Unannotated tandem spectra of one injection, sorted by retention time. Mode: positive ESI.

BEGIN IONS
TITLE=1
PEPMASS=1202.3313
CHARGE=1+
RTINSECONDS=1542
147.065 21
149.045 88
150.044 6
167.054 6
207.032 26
209.011 11
219.015 6
221.084 100
222.085 20
225.042 73
226.042 14
239.095 28
240.094 5
266.999 23
281.051 81
282.051 28
285.009 37
286.011 8
299.061 63
300.062 15
324.987 7
326.967 14
327.964 5
341.018 88
342.018 30
344.976 18
355.069 63
356.070 27
359.028 53
360.028 21
400.983 21
401.983 11
415.035 28
416.038 16
419.002 5
429.088 14
END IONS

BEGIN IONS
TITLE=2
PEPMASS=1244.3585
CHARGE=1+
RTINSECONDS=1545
668.275 11
718.164 7
741.482 5
908.801 27
981.905 47
1002.824 12
1057.778 5
1070.854 12
1102.027 13
1114.190 41
1140.856 23
1142.861 30
1172.764 12
1185.682 11
1187.582 8
1206.454 23
1213.747 19
1215.577 23
1226.731 19
1228.019 100
END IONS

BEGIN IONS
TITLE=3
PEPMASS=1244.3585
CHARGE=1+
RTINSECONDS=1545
757.835 9
796.653 6
820.635 4
839.797 12
895.741 10
896.841 3
907.510 7
912.690 7
923.592 7
963.382 3
973.541 7
989.577 3
1012.079 11
1083.942 5
1111.884 6
1132.591 5
1183.277 12
1184.211 14
1186.631 7
1189.404 3
1191.969 16
1199.014 4
1206.737 17
1207.609 4
1211.158 11
1225.911 100
1226.830 40
1227.813 6
1242.219 7
END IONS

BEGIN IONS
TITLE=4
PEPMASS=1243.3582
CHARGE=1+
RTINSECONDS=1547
681.424 3
726.661 5
873.644 5
894.788 10
895.811 15
919.367 4
922.789 10
923.936 4
952.892 3
1051.970 8
1056.004 3
1087.951 4
1091.989 4
1110.998 10
1111.764 4
1154.985 5
1158.107 4
1166.029 4
1181.222 4
1181.875 5
1183.029 9
1183.640 4
1197.871 10
1200.408 13
1203.856 6
1206.870 4
1207.995 6
1211.030 6
1224.885 100
1225.955 90
1227.002 20
1229.045 6
END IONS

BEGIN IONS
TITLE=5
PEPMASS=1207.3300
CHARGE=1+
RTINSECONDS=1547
149.044 100
149.169 38
158.854 38
201.123 35
221.084 69
225.044 54
281.051 61
285.008 52
342.039 38
349.324 43
355.065 40
361.343 43
370.799 38
374.952 40
409.188 41
468.809 39
641.986 39
788.342 45
810.809 42
1099.212 36
1150.126 45
END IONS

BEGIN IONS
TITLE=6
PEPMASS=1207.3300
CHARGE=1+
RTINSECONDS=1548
268.044 9
281.033 40
281.954 37
283.087 25
284.068 7
299.033 16
301.372 9
325.047 9
326.073 12
326.985 22
327.976 14
341.074 32
342.044 25
343.010 42
344.062 10
345.046 10
355.053 49
356.175 32
357.115 59
358.129 43
359.129 12
417.029 9
429.000 66
430.073 78
431.048 100
432.045 70
433.137 26
502.975 27
504.181 34
505.096 57
506.042 34
507.112 15
1147.114 10
1174.236 14
1189.036 24
1189.954 18
END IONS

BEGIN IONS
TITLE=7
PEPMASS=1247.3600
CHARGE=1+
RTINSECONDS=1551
444.343 12
591.722 15
884.801 15
897.753 29
898.855 29
899.799 38
905.372 15
927.696 14
948.743 25
957.675 20
973.599 13
980.954 12
986.002 17
1007.028 11
1040.686 20
1057.106 13
1090.813 12
1125.688 16
1153.995 22
1158.877 15
1159.934 15
1162.601 16
1169.281 14
1172.035 21
1185.613 25
1186.874 28
1189.014 45
1190.000 19
1193.938 19
1200.805 13
1210.073 12
1210.972 30
1215.289 38
1217.877 15
1229.015 100
1230.006 82
END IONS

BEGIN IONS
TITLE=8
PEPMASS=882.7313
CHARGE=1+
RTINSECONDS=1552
197.032 100
217.250 4
237.197 9
341.287 4
463.432 5
509.379 4
545.466 4
577.475 3
599.640 4
613.630 3
681.664 35
783.737 3
793.707 3
822.805 3
864.064 5
864.954 12
865.764 54
882.722 46
END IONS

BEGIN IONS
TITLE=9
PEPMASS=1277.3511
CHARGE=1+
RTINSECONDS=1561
147.066 27
149.045 89
167.056 8
207.033 28
221.084 100
222.085 14
223.081 9
225.043 63
226.042 9
227.039 8
239.094 23
266.999 29
281.051 87
282.053 14
283.050 16
285.009 33
299.061 53
300.063 16
301.058 9
326.965 12
341.018 62
342.018 13
343.018 14
344.973 11
355.070 62
356.071 23
357.066 11
359.030 43
360.027 12
361.027 9
400.982 14
401.985 9
415.038 17
416.036 11
417.035 9
429.085 10
END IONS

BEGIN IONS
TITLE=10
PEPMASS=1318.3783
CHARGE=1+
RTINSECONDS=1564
519.119 25
645.552 100
761.484 10
791.626 32
872.700 48
913.419 14
922.598 25
923.578 33
924.691 17
938.790 10
978.910 7
1039.234 10
1049.866 14
1059.097 21
1088.946 17
1123.990 39
1155.565 16
1177.793 10
1205.596 7
1226.824 24
1232.111 13
1234.362 19
1243.186 28
1254.812 17
1258.432 22
1260.296 34
1267.918 20
1268.944 12
1269.868 8
1275.467 26
1279.159 9
1282.581 16
1283.207 49
1290.013 17
1301.387 60
1303.207 18
END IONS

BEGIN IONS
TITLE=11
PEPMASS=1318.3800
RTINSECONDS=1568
282.242 13
305.169 19
383.113 17
401.251 13
598.491 25
599.521 21
725.319 18
809.501 25
864.383 25
881.704 14
904.268 33
985.424 14
1007.937 13
1055.853 24
1143.811 73
1177.308 23
1182.749 50
1193.306 18
1221.902 25
1230.297 17
1233.020 15
1243.260 29
1243.998 33
1255.992 14
1258.113 54
1260.116 14
1266.931 37
1269.893 19
1272.126 53
1274.297 18
1277.184 20
1281.944 19
1283.101 13
1300.086 100
1300.929 79
1302.946 14
END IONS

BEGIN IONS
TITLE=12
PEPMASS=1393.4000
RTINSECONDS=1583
543.378 40
612.527 22
617.448 24
618.590 32
666.427 12
678.610 15
725.964 19
869.530 13
874.914 28
901.980 21
951.724 16
1044.184 28
1105.986 24
1121.934 19
1136.076 36
1146.524 15
1149.277 43
1161.354 23
1170.263 14
1179.308 17
1190.192 35
1273.796 14
1278.036 20
1296.945 11
1306.356 33
1333.206 16
1334.271 23
1347.334 65
1357.120 38
1358.509 38
1360.565 26
1371.222 39
1372.022 50
1374.296 25
1375.081 100
1376.136 97
END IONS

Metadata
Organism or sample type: Homo sapiens
MS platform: LTQ Velos ETD
Method: LC-MS/MS lipidomics positive mode
Clinical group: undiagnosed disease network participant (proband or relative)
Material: blood plasma
Title: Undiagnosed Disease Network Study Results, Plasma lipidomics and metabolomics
